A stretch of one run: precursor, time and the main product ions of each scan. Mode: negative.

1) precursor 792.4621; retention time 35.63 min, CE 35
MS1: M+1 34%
strong, >30%: [358.2931 / 359.3926]
medium, 5-30%: [340.4177 / 433.2908 / 434.4007 / 719.3257 / 749.4347 / 775.2789 / 776.4184]
weak, <5%: [341.2398 / 475.1995 / 476.4539 / 631.4481 / 637.3432 / 639.3830 / 664.6965 / 665.7015 / 701.3606 / 745.0914]

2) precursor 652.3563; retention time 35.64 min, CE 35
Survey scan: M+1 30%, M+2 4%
strong, >30%: [608.4107]
weak, <5%: [438.2798 / 551.5705 / 622.4343]

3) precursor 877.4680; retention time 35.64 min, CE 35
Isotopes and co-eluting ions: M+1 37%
strong, >30%: [859.5947]
medium, 5-30%: [748.4988 / 810.4280 / 811.3558 / 816.5035 / 833.5468 / 846.2624 / 850.6087 / 860.5980]
weak, <5%: [443.2472 / 754.3607 / 761.4609 / 762.6115 / 832.4667 / 847.3315]

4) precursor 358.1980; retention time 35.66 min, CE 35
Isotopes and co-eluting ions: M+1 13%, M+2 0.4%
strong, >30%: [340.2392]
medium, 5-30%: [165.9980 / 209.1050 / 227.0585]
weak, <5%: [130.0775]

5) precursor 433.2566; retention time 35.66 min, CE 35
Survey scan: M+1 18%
strong, >30%: [416.2869]
medium, 5-30%: [164.0057 / 226.1200 / 251.2693 / 268.3019 / 347.3579 / 389.3211 / 391.3285]
weak, <5%: [147.0104 / 243.2785 / 285.1966 / 372.2425]

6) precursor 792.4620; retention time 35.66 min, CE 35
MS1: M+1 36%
strong, >30%: [358.2405 / 433.2817]
medium, 5-30%: [340.3053 / 359.3135 / 434.3702]
weak, <5%: [607.5275 / 703.8369 / 748.3167 / 749.4597 / 775.3725]

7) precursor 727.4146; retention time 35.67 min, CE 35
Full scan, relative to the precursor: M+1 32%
strong, >30%: [433.2949 / 682.4966]
medium, 5-30%: [513.1549 / 597.5329 / 598.3017 / 638.5057 / 668.7794 / 677.7265 / 683.4344 / 697.1961 / 708.6434 / 710.4287]
weak, <5%: [389.3904 / 409.7715 / 416.1823 / 422.3134 / 430.4512 / 450.1104 / 463.2554 / 488.3772 / 610.6722 / 611.8682 / 629.2659 / 709.6809]

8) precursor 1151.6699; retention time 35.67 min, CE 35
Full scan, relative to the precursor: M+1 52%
strong, >30%: [1107.6133 / 1117.6433]

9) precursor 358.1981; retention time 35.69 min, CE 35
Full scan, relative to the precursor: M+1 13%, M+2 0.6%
strong, >30%: [340.2493]
medium, 5-30%: [165.9698 / 209.0915 / 227.1462]
weak, <5%: [130.0838 / 210.0338 / 229.2389]

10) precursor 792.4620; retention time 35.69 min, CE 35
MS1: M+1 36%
strong, >30%: [358.2776]
medium, 5-30%: [359.3355 / 433.3317 / 749.6124]
weak, <5%: [340.3289 / 434.3497 / 748.2816 / 775.3531]

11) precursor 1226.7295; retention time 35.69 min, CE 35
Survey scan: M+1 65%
strong, >30%: [1030.3481 / 1128.7842 / 1194.6770 / 1197.0775 / 1208.4868]
medium, 5-30%: [720.6027 / 766.3543 / 830.0423 / 999.7308 / 1001.5875 / 1073.2869 / 1084.7039 / 1178.7179 / 1196.1346]

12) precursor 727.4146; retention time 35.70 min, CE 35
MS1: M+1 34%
strong, >30%: [682.3975 / 683.5494]
medium, 5-30%: [433.3367 / 598.5775 / 638.4955 / 639.6761 / 677.7391 / 704.8932 / 708.3536 / 709.6002 / 710.2416 / 711.4930 / 718.0793]
weak, <5%: [241.1409 / 365.1424 / 379.9734 / 439.4458 / 455.3368 / 530.4185 / 536.5502 / 597.4912 / 623.3484 / 629.7309 / 702.0182]

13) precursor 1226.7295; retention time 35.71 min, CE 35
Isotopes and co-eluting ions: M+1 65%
strong, >30%: [1111.6212 / 1129.6901]
medium, 5-30%: [662.3188 / 962.4358 / 1009.9213 / 1031.4055 / 1073.6296 / 1081.7737 / 1099.5667 / 1167.8213 / 1183.6725 / 1206.1044 / 1209.4348]
weak, <5%: [1082.8861 / 1197.6653]

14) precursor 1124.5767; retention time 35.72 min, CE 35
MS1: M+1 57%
strong, >30%: [1106.5244]
medium, 5-30%: [719.5381 / 1088.5494]

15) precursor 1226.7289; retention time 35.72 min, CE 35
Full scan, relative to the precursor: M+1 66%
strong, >30%: [1030.5017 / 1128.7019 / 1194.7092]
medium, 5-30%: [520.5135 / 674.2336 / 830.7465 / 853.6122 / 854.8607 / 955.6388 / 999.5969 / 1000.5730 / 1013.7236 / 1073.3511 / 1207.7190 / 1208.4989]
weak, <5%: [541.6763 / 586.8125 / 1012.4552 / 1182.7126 / 1190.5164]

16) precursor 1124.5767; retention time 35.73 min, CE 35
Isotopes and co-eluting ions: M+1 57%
strong, >30%: [1106.5483 / 1107.5217]
medium, 5-30%: [719.4160 / 1088.5503]
weak, <5%: [1089.5052]

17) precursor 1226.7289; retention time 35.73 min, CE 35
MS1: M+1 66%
strong, >30%: [1129.4481]
medium, 5-30%: [358.2807 / 614.8453 / 718.3978 / 766.6932 / 882.5890 / 887.6890 / 912.2769 / 987.4674 / 1000.6053 / 1001.9164 / 1031.6841 / 1042.3804 / 1081.7002 / 1183.5405 / 1194.4783 / 1209.7717]
weak, <5%: [1047.4535 / 1049.5940 / 1130.2480]

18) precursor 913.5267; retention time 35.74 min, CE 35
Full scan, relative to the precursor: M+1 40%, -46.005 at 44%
strong, >30%: [528.3214 / 794.5607 / 838.5574 / 847.5359 / 853.3611 / 895.8270 / 896.8165]
medium, 5-30%: [341.3852 / 355.9163 / 414.3293 / 417.3049 / 418.9944 / 427.3448 / 433.3257 / 470.5200 / 479.4869 / 516.5450 / 527.4937 / 571.4008 / 609.4982 / 611.5099 / 687.7388 / 735.4188 / 739.7401 / 770.1725 / 777.3693 / 781.3816 / 782.6561 / 784.6841 / 810.1783 / 864.0407 / 869.6779 / 877.6928 / 879.6333 / 883.4297 / 898.6840]

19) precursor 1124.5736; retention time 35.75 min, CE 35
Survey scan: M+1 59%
strong, >30%: [1106.5236 / 1107.6003]
medium, 5-30%: [1088.5542]
weak, <5%: [719.4526 / 1089.5704]

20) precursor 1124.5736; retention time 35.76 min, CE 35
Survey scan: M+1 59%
strong, >30%: [1107.5552]
medium, 5-30%: [1089.5415 / 1108.5825]
weak, <5%: [720.3997 / 1090.6086]

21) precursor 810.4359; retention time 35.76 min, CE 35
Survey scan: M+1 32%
strong, >30%: [722.4597 / 766.4420]
weak, <5%: [665.4449]

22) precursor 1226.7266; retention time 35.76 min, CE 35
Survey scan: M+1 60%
strong, >30%: [1128.3767]
medium, 5-30%: [718.5668 / 1093.6244 / 1110.6262 / 1146.6256 / 1190.8636 / 1194.6096 / 1208.6207]
weak, <5%: [737.5544 / 771.2404 / 896.0649 / 1205.0981]

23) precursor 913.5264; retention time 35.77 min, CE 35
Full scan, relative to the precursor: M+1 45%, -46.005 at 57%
strong, >30%: [365.9716 / 526.5087 / 528.3473 / 611.5148 / 657.4636 / 794.6441 / 838.4402 / 852.3071 / 864.3657 / 869.7675 / 895.2964 / 896.3901]
medium, 5-30%: [371.4253 / 415.3011 / 417.3458 / 527.4615 / 558.2563 / 609.3384 / 610.2109 / 671.8162 / 689.7137 / 697.5903 / 742.4581 / 765.4772 / 797.5594 / 799.9133 / 810.6992 / 815.4271 / 825.2859 / 835.5667 / 837.7906 / 839.3910 / 845.5882 / 847.7888 / 869.1598 / 893.4649]

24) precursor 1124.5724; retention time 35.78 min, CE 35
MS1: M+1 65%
strong, >30%: [1106.5803]
medium, 5-30%: [719.5374 / 1088.5697 / 1107.5645]
weak, <5%: [737.5635 / 1089.5728]

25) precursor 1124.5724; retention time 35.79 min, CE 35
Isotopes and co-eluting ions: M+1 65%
strong, >30%: [1107.5400]
medium, 5-30%: [1089.5187 / 1108.5786]
weak, <5%: [720.4749 / 1090.5022]

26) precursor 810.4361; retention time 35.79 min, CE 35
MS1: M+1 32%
strong, >30%: [766.4492]
medium, 5-30%: [722.5394]
weak, <5%: [749.5343 / 793.4127]

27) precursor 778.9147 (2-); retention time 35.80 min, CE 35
strong, >30%: [363.5596 / 433.5366 / 554.6500 / 717.4603 / 721.2443 / 735.6290 / 739.1185 / 1124.6720]
medium, 5-30%: [242.2255 / 314.6398 / 423.2505 / 455.3865 / 476.2202 / 520.5259 / 568.2234 / 611.3585 / 664.5255 / 699.1176 / 720.4242 / 727.9061 / 734.3900 / 736.3391 / 742.5286 / 743.8578 / 749.7985 / 761.6181 / 1317.8767]
weak, <5%: [1394.9764]

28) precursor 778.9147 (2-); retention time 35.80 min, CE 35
strong, >30%: [433.4000 / 730.9833 / 1124.6853]
medium, 5-30%: [374.3965 / 523.2238 / 543.5346 / 549.2820 / 574.8038 / 623.6768 / 735.8710 / 738.7516 / 749.3673 / 762.5671 / 1106.8064 / 1125.5903]
weak, <5%: [285.4387 / 336.2563 / 365.5903 / 419.4773 / 561.6284 / 599.8441 / 647.4980 / 650.1290 / 715.4095 / 733.8482 / 739.8030 / 761.5123 / 1364.3457]

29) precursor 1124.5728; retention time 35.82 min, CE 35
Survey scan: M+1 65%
strong, >30%: [1107.5610]
medium, 5-30%: [1089.5623 / 1108.5635]
weak, <5%: [720.4563 / 1090.6613]

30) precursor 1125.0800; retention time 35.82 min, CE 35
strong, >30%: [1106.5209]
medium, 5-30%: [1088.5764]
weak, <5%: [719.4866]

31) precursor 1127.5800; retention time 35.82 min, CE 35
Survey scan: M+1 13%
strong, >30%: [1108.5378]
medium, 5-30%: [1090.5178 / 1109.5797]
weak, <5%: [721.5543 / 1091.6412]

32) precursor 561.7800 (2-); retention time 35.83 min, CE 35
strong, >30%: [553.0432]
medium, 5-30%: [368.2610 / 386.3308 / 544.0657 / 719.4362 / 720.5334]
weak, <5%: [369.2739]

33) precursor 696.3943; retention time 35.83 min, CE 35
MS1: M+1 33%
strong, >30%: [652.4001]
medium, 5-30%: [608.5282]

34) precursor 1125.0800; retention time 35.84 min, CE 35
strong, >30%: [1106.5280]
medium, 5-30%: [719.4753 / 1088.5515]

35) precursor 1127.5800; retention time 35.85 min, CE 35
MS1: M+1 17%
strong, >30%: [1108.5526]
medium, 5-30%: [1090.5695 / 1109.5242]
weak, <5%: [720.5059 / 721.4734 / 1091.5514]

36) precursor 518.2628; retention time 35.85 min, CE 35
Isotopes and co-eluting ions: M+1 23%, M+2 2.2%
strong, >30%: [337.2083]
medium, 5-30%: [180.0821 / 209.1823 / 291.0993 / 293.2273 / 294.2795 / 308.1458 / 309.2901 / 405.2667 / 474.3777]
weak, <5%: [247.0502 / 264.2441 / 361.2910 / 500.4023]

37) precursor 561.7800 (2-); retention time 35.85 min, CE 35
strong, >30%: [553.0194]
medium, 5-30%: [368.2678 / 386.2932 / 719.4390 / 720.4866]
weak, <5%: [543.8000 / 544.4392]

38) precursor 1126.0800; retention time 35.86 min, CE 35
strong, >30%: [1107.5298]
medium, 5-30%: [1089.5439]
weak, <5%: [720.5071]

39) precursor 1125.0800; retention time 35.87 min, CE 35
strong, >30%: [1106.4861]
medium, 5-30%: [719.4619 / 1088.5409]

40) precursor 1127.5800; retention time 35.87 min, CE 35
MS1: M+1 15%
strong, >30%: [1108.5287]
medium, 5-30%: [1090.5410 / 1109.5328]
weak, <5%: [721.4659 / 1091.6388]

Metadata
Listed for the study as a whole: food metagenome, blank sample
Mass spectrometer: LTQ-FT (Thermo Fisher Scientific)
Sample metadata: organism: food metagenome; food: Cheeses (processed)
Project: Untargeted metabolome analysis of foods using LC-MS (1)
Accession: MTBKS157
